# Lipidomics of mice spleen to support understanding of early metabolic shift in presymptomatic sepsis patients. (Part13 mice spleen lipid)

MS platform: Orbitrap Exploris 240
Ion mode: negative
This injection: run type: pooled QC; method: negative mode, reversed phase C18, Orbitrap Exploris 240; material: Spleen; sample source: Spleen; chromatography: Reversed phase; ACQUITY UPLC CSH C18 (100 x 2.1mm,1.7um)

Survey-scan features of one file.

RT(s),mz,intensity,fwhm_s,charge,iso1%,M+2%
63,431.032,8.9e5,4,-,-,-
63,601.058,7.6e5,3,-,-,-
63,452.072,7.4e5,4,1,36,-
63,906.090,6.4e5,4,1,84,75
63,495.048,6.1e5,3,-,-,-
63,375.024,6.0e5,4,1,34,-
63,343.228,5.7e5,3,-,-,-
63,432.033,5.4e5,5,-,-,-
63,851.122,4.0e5,3,1,77,-
63,536.947,3.0e5,6,-,-,-
63,461.078,3.0e5,3,-,-,-
63,433.030,2.9e5,5,-,-,-
64,203.087,2.1e6,4,-,-,-
64,801.138,1.9e6,3,1,59,-
64,317.037,1.3e6,3,-,-,-
64,393.070,1.3e6,4,-,-,-
64,345.032,1.2e6,3,1,20,-
64,439.077,8.2e5,3,-,-,-
64,203.074,7.2e5,4,-,-,-
64,517.935,7.1e5,6,1,27,-
64,445.084,4.3e5,5,1,41,-
64,201.071,4.1e5,4,-,-,-
64,447.063,3.9e5,3,-,-,-
64,357.014,3.5e5,9,-,-,-
64,521.059,3.4e5,3,-,-,-
65,552.273,1.3e6,3,1,40,-
65,866.076,7.4e5,3,-,-,-
65,470.020,7.3e5,5,-,-,-
65,614.346,4.6e5,4,-,-,-
65,784.993,3.9e5,3,-,-,-
65,573.032,3.8e5,7,-,-,-
65,694.288,3.1e5,3,-,-,-
65,783.186,2.9e5,2,-,-,-
65,845.164,1.6e6,5,1,60,46
65,423.074,4.0e5,4,-,-,-
65,827.119,3.6e5,3,-,-,-
65,516.025,3.6e5,5,1,43,77
65,630.236,3.1e5,3,-,-,-
66,582.002,9.7e5,5,1,45,31
66,553.048,8.4e5,5,1,40,23
66,339.200,7.0e5,6,1,21,-
66,530.024,5.8e5,6,1,33,-
66,547.073,5.2e5,5,1,39,37
66,826.117,4.1e5,4,-,-,-
66,477.068,3.8e5,5,1,44,-
66,471.020,3.7e5,5,-,-,-
67,319.228,1.8e6,4,1,20,-
67,571.973,9.3e5,6,1,45,66
67,864.089,7.7e5,6,1,84,-
67,860.065,6.6e5,3,1,66,68
67,850.038,4.6e5,3,1,84,-
67,814.061,4.2e5,4,-,-,-
67,475.071,3.3e5,5,1,44,-
67,535.019,2.0e6,4,1,27,15
67,525.988,9.1e5,5,1,26,-
67,515.957,7.7e5,6,1,33,25
67,476.278,6.3e5,4,1,24,-
67,519.995,6.2e5,5,-,-,-
67,544.997,4.4e5,6,1,52,-
67,543.915,2.8e5,4,-,-,-
68,562.012,1.4e6,6,1,41,24
68,526.293,5.1e5,3,1,27,-
68,534.968,3.7e5,5,-,-,-
69,533.059,2.8e6,6,1,35,-
69,528.273,2.1e6,4,1,29,7
69,551.983,1.8e6,6,1,41,56
70,609.038,2.6e6,3,1,46,30
70,617.934,5.3e5,4,1,42,93
70,627.963,4.1e5,3,1,39,-
70,581.043,3.5e5,3,1,42,41
70,590.346,6.5e5,4,1,30,-
70,599.060,3.0e5,3,1,45,36
71,535.057,6.9e5,7,1,28,-
71,551.051,6.3e5,3,1,33,-
72,581.958,8.2e5,9,-,-,-
72,583.955,4.3e5,4,-,-,-
72,297.047,2.0e6,4,-,-,-
72,298.047,4.4e5,4,-,-,-
74,607.077,1.6e6,8,1,50,33
74,593.025,3.5e5,5,1,48,34
74,626.002,1.3e6,5,1,49,62
74,636.031,8.7e5,7,1,55,37
76,489.050,3.1e6,4,1,35,20
76,507.975,1.7e6,4,1,33,49
76,497.946,7.1e5,4,1,38,76
76,518.004,6.6e5,4,1,37,-
76,283.031,5.9e5,4,-,-,-
76,563.033,1.6e6,5,1,45,-
76,571.929,5.7e5,4,1,40,100
77,219.845,5.0e5,12,-,-,-
78,473.282,7.8e5,5,1,30,-
78,221.842,3.3e5,11,-,-,-
78,206.973,2.4e6,17,-,-,-
78,210.950,7.3e5,16,-,-,-
78,256.955,6.4e5,18,-,-,-
78,616.362,4.1e5,5,1,33,-
78,547.094,3.2e5,3,1,37,-
80,566.346,1.9e6,5,1,32,-
80,580.064,2.0e6,4,-,-,-
80,526.091,1.3e6,3,1,41,25
80,591.955,9.4e5,4,1,36,20
80,564.010,9.2e5,3,1,35,-
80,417.135,5.7e5,3,1,24,-
80,507.062,5.4e5,4,1,32,-
80,489.092,4.6e5,3,1,48,-
80,979.119,4.4e5,3,-,-,-
80,549.988,4.0e5,4,1,54,-
80,574.991,3.7e5,3,1,42,22
80,582.063,3.6e5,3,-,-,-
80,978.117,3.6e5,3,-,-,-
80,610.966,3.5e5,4,-,-,-
80,608.318,3.2e5,5,1,36,-
80,1055.129,3.0e5,3,1,65,-
81,904.111,1.7e6,4,1,87,58
81,927.198,1.5e6,3,1,85,74
81,597.989,1.2e6,3,1,41,-
81,551.069,1.0e6,3,1,42,33
81,376.042,9.6e5,3,-,-,-
81,951.155,5.6e5,3,1,83,73
81,653.083,5.4e5,3,1,55,37
81,818.179,4.6e5,3,1,78,48
81,670.289,3.1e5,5,-,-,-
81,1018.084,2.9e5,3,-,-,-
82,532.020,2.2e6,5,1,38,31
82,829.113,4.3e5,3,1,78,32
82,515.956,4.0e5,5,1,40,-
82,511.962,1.9e6,6,1,35,84
82,528.309,8.6e5,3,1,30,-
82,965.077,6.1e5,2,-,-,-
82,964.077,6.1e5,2,-,-,-
82,423.073,4.9e5,4,1,23,41
82,828.113,4.6e5,3,-,-,-
83,591.986,2.5e6,3,-,-,-
83,571.929,2.0e6,3,-,-,-
83,573.926,1.7e6,3,1,36,36
83,593.985,6.9e5,3,-,-,-
84,298.047,2.0e6,6,-,-,-
84,962.098,1.4e6,2,1,85,-
84,299.043,1.2e6,6,1,13,-
84,226.007,1.2e6,3,-,-,-
84,483.041,6.3e5,3,1,28,-
84,590.042,1.2e6,6,-,-,-
84,227.004,1.0e6,3,-,-,-
84,549.091,4.9e5,7,1,45,-
84,601.009,3.4e5,8,-,-,-
84,431.033,3.3e5,5,-,-,-
85,1014.125,2.6e6,6,-,-,-
85,452.278,1.6e6,4,1,35,-
85,628.067,6.7e5,6,-,-,-
85,621.091,6.4e5,7,-,-,-
85,645.072,6.0e5,6,-,-,-
85,974.154,5.4e5,6,-,-,-
85,628.000,3.5e5,8,-,-,-
85,658.019,3.1e5,6,-,-,-
85,507.121,2.1e6,5,1,38,15
85,419.051,1.8e6,4,1,26,-
85,377.038,1.2e6,3,1,15,-
85,487.112,1.1e6,5,1,43,24
85,591.954,7.9e5,4,-,-,-
85,646.993,7.5e5,7,-,-,-
85,523.062,6.2e5,3,-,-,-
85,1440.273,5.9e5,5,1,56,41
85,301.006,5.3e5,3,-,-,-
85,203.074,5.0e5,5,-,-,-
85,201.071,4.9e5,3,-,-,-
85,607.007,4.0e5,3,-,-,-
85,647.051,3.7e5,4,-,-,-
85,502.859,3.6e5,9,-,-,-
85,391.055,3.2e5,3,-,-,-
85,932.224,3.0e5,3,-,-,-
85,285.065,3.0e5,3,-,-,-
85,931.226,2.9e5,4,-,-,-
86,589.956,2.4e6,4,-,-,-
86,445.084,2.3e6,3,1,36,28
86,203.087,1.6e6,4,-,-,-
86,491.090,1.6e6,3,1,35,-
86,599.984,1.6e6,4,1,32,24
86,497.093,1.4e6,6,1,46,50
86,608.015,1.1e6,3,1,43,35
86,526.091,1.1e6,4,1,41,-
86,598.987,1.0e6,2,-,-,-
86,544.039,7.3e5,6,1,42,-
86,975.155,5.8e5,6,-,-,-
86,533.118,5.1e5,5,1,50,-
86,984.112,4.8e5,4,-,-,-
86,592.041,4.1e5,5,-,-,-
86,407.156,4.0e5,6,-,-,-
86,561.040,3.9e5,5,-,-,-
86,604.043,3.8e5,8,-,-,-
86,1438.272,3.0e5,5,1,133,-
87,1015.124,1.8e6,7,1,80,44
87,627.067,1.2e6,7,-,-,-
87,556.304,5.6e5,3,-,-,-
87,591.044,5.2e5,6,-,-,-
87,593.096,4.5e5,8,-,-,-
87,493.069,1.6e6,4,1,37,31
87,551.088,5.1e5,6,-,-,-
87,357.014,3.7e5,9,-,-,-
87,434.872,3.3e5,34,-,-,-
88,1012.127,2.6e6,6,1,91,-
88,589.978,1.3e6,10,1,32,-
88,645.992,9.9e5,8,-,-,-
88,623.955,6.1e5,7,1,41,43
88,608.988,5.8e5,10,-,-,-
88,609.039,4.4e5,8,-,-,-
88,621.957,4.3e5,7,1,41,-
88,622.092,3.9e5,6,-,-,-
88,648.989,3.7e5,7,1,43,-
88,1018.120,3.3e5,6,-,-,-
89,485.338,7.8e5,4,1,21,-
89,619.017,4.3e5,7,-,-,-
89,583.986,3.8e5,8,-,-,-
89,629.067,3.6e5,8,-,-,-
89,610.987,3.4e5,8,1,43,-
89,639.029,3.1e5,4,-,-,-
89,678.978,1.2e6,4,1,30,-
89,478.294,9.7e5,4,1,31,-
89,387.097,9.1e5,5,1,29,15
89,594.014,5.3e5,8,-,-,-
89,677.981,3.6e5,3,-,-,-
91,299.026,7.7e5,6,1,23,-
91,426.103,3.8e5,3,-,-,-
91,563.033,2.2e6,5,1,40,27
91,637.052,1.8e6,3,1,48,31
91,433.102,1.6e6,10,1,35,23
91,581.957,1.0e6,5,1,40,62
91,655.977,6.7e5,3,1,44,61
91,591.988,6.1e5,3,1,42,30
91,666.004,3.8e5,3,1,46,-
92,549.070,9.5e5,5,1,40,18
92,571.928,5.3e5,5,1,36,90
92,645.948,4.6e5,3,1,57,82
93,609.059,1.9e6,3,1,42,38
93,627.982,9.2e5,3,1,45,66
93,638.011,4.4e5,3,1,44,33
93,575.070,8.9e5,5,1,42,-
94,449.043,3.0e6,5,1,38,22
94,493.069,2.5e6,4,1,42,26
94,521.082,1.9e6,5,1,48,31
94,371.066,1.8e6,3,1,28,19
94,653.086,1.3e6,5,1,51,-
94,585.099,6.0e5,5,1,47,38
94,1054.126,5.5e5,4,1,78,92
94,617.934,5.0e5,4,1,37,71
94,602.088,3.9e5,4,1,45,34
94,1132.104,3.3e5,4,1,102,93
95,673.987,1.6e6,4,1,49,68
95,663.958,1.5e6,5,1,51,95
95,609.036,1.4e6,3,1,41,25
95,684.015,7.4e5,3,1,55,39
95,667.952,5.9e5,5,1,37,17
97,436.283,1.2e6,4,1,20,-
99,681.096,1.2e6,5,1,60,39
99,700.021,8.9e5,5,1,60,74
99,710.049,3.9e5,5,1,60,41
100,655.976,1.0e6,7,1,56,66
100,666.005,3.9e5,7,1,62,40
100,691.953,1.8e6,4,1,51,85
100,681.924,6.0e5,4,1,45,-
101,521.083,1.3e6,4,1,44,26
101,701.982,1.1e6,4,1,49,71
101,683.922,7.4e5,4,1,48,53
101,712.010,3.3e5,3,1,45,34
102,462.299,5.4e5,5,1,23,-
102,547.092,1.1e6,3,1,39,24
102,431.123,9.8e5,3,1,29,20
102,555.988,4.2e5,4,1,43,85
102,566.017,4.1e5,4,1,41,49
102,477.129,2.9e5,4,1,38,23
103,637.053,2.0e6,7,1,48,35
103,645.947,6.7e5,7,1,53,96
104,533.040,1.2e6,4,1,42,23
104,551.965,3.6e5,3,1,30,55
106,606.038,1.6e6,9,1,46,29
106,589.976,5.9e5,10,-,-,-
106,580.084,5.6e5,10,-,-,-
108,256.955,6.6e5,29,-,-,-
108,491.998,1.6e6,5,1,33,46
108,502.027,1.3e6,5,1,38,16
108,481.969,1.1e6,5,1,29,74
108,445.079,8.2e5,5,1,26,-
108,440.027,4.4e5,5,1,37,21
108,541.981,3.5e5,5,1,41,57
109,371.066,1.3e6,7,1,33,20
109,655.060,9.8e5,3,1,51,41
109,449.043,6.7e5,3,1,39,26
109,673.985,4.5e5,4,1,50,71
109,521.082,4.3e5,4,1,40,36
110,447.063,3.0e6,4,1,36,25
110,636.031,1.4e6,9,1,44,30
110,357.013,1.0e6,5,1,34,22
110,661.979,8.5e5,5,1,51,63
110,573.091,7.1e5,5,1,52,59
110,651.108,6.4e5,5,1,56,-
110,563.069,5.1e5,5,1,52,24
110,665.953,5.0e5,3,1,36,43
110,600.005,4.7e5,10,1,32,-
110,702.019,4.5e5,7,1,42,36
110,600.109,3.1e5,4,1,60,27
110,700.021,5.6e5,7,-,-,-
110,653.080,5.4e5,4,1,55,-
110,682.096,4.2e5,8,-,-,-
110,672.008,3.9e5,4,1,47,-
110,710.049,3.8e5,7,1,52,42
112,207.837,2.9e5,23,-,-,-
112,727.101,3.1e5,7,1,63,42
113,655.976,2.7e6,4,1,52,65
113,645.948,1.2e6,4,1,52,96
113,666.005,1.2e6,5,1,48,38
113,649.943,4.8e5,4,1,36,19
114,210.950,8.2e5,28,-,-,-
114,683.073,3.4e5,3,1,59,47
115,568.362,3.2e6,5,1,30,6
115,493.242,2.9e5,25,-,-,-
115,206.973,2.5e6,29,1,5,-
115,219.845,5.5e5,23,-,-,-
115,221.842,3.7e5,25,-,-,-
115,341.049,2.8e5,25,-,-,-
119,300.026,1.1e6,3,-,-,-
119,301.023,6.6e5,4,-,-,-
119,625.105,5.6e5,10,-,-,-
119,698.974,4.6e5,5,-,-,-
119,703.084,4.1e5,10,-,-,-
119,367.185,4.0e5,3,-,-,-
119,685.003,3.8e5,10,1,58,-
119,748.045,3.5e5,7,-,-,-
119,658.004,3.4e5,10,-,-,-
119,1160.164,2.7e6,9,1,103,-
119,507.121,1.9e6,4,1,40,-
119,701.086,1.1e6,9,-,-,-
119,695.110,6.4e5,10,1,69,40
119,699.971,5.2e5,6,1,49,-
119,623.109,4.9e5,8,-,-,-
120,663.995,2.3e6,10,1,43,-
120,299.043,1.6e6,5,1,12,-
120,359.083,1.0e6,5,1,30,-
120,665.063,6.9e5,6,1,63,-
120,695.976,6.6e5,5,1,60,-
120,203.074,6.2e5,6,-,-,-
120,683.056,6.0e5,6,1,45,-
120,1130.184,5.3e5,7,1,53,-
120,730.039,5.3e5,9,-,-,-
120,636.059,5.2e5,5,-,-,-
120,719.091,4.8e5,10,1,71,-
120,681.023,4.3e5,5,-,-,-
120,723.009,4.1e5,10,1,59,-
120,248.900,3.5e5,8,-,-,-
120,682.023,3.3e5,6,-,-,-
120,357.014,3.2e5,6,-,-,-
121,298.046,2.5e6,4,-,-,-
121,561.131,2.2e6,6,1,49,35
121,607.137,2.1e6,5,1,51,50
121,285.065,1.3e6,4,-,-,-
121,720.010,1.0e6,10,-,-,-
121,664.061,9.9e5,6,-,-,-
121,431.032,9.3e5,5,1,44,-
121,521.082,8.2e5,5,1,45,-
121,635.059,6.1e5,5,-,-,-
121,243.053,6.0e5,5,-,-,-
121,606.140,5.7e5,4,-,-,-
121,317.072,5.5e5,3,-,-,-
121,1123.193,5.3e5,6,-,-,-
121,1126.266,4.9e5,5,1,87,-
121,560.134,4.7e5,6,-,-,-
121,201.071,4.0e5,5,-,-,-
121,680.024,3.9e5,5,-,-,-
121,679.024,3.7e5,6,-,-,-
121,676.025,3.6e5,4,-,-,-
121,1125.262,3.4e5,3,-,-,-
121,693.034,3.4e5,10,-,-,-
121,203.087,1.7e6,6,-,-,-
121,227.022,4.9e5,4,-,-,-
121,667.116,3.9e5,10,-,-,-
121,315.057,3.9e5,5,-,-,-
121,1122.192,3.5e5,7,-,-,-
121,618.057,3.5e5,7,1,57,-
121,693.134,2.9e5,8,-,-,-
122,655.101,1.5e6,10,1,36,-
122,447.064,1.3e6,6,1,38,23
122,1129.186,1.2e6,8,-,-,-
122,722.008,6.8e5,10,-,-,-
122,668.033,4.5e5,10,-,-,-
123,327.233,6.2e5,4,-,-,-
123,721.012,5.7e5,10,-,-,-
123,890.370,5.1e5,3,1,51,-
123,702.086,4.5e5,10,-,-,-
123,615.118,3.6e5,7,-,-,-
123,649.089,6.9e5,5,1,46,-
123,451.022,4.5e5,4,1,36,-
124,727.104,1.1e6,4,1,60,37
124,433.012,4.6e5,3,-,-,-
125,683.078,1.2e6,5,1,61,42
125,701.999,9.4e5,5,1,53,90
125,712.028,5.4e5,5,1,47,53
125,1202.165,3.6e5,5,1,75,83
125,731.039,3.3e5,9,-,-,-
126,697.973,8.3e5,11,-,-,-
126,683.005,5.5e5,10,1,70,-
127,577.084,1.4e6,4,1,49,25
127,637.052,7.0e5,4,1,45,37
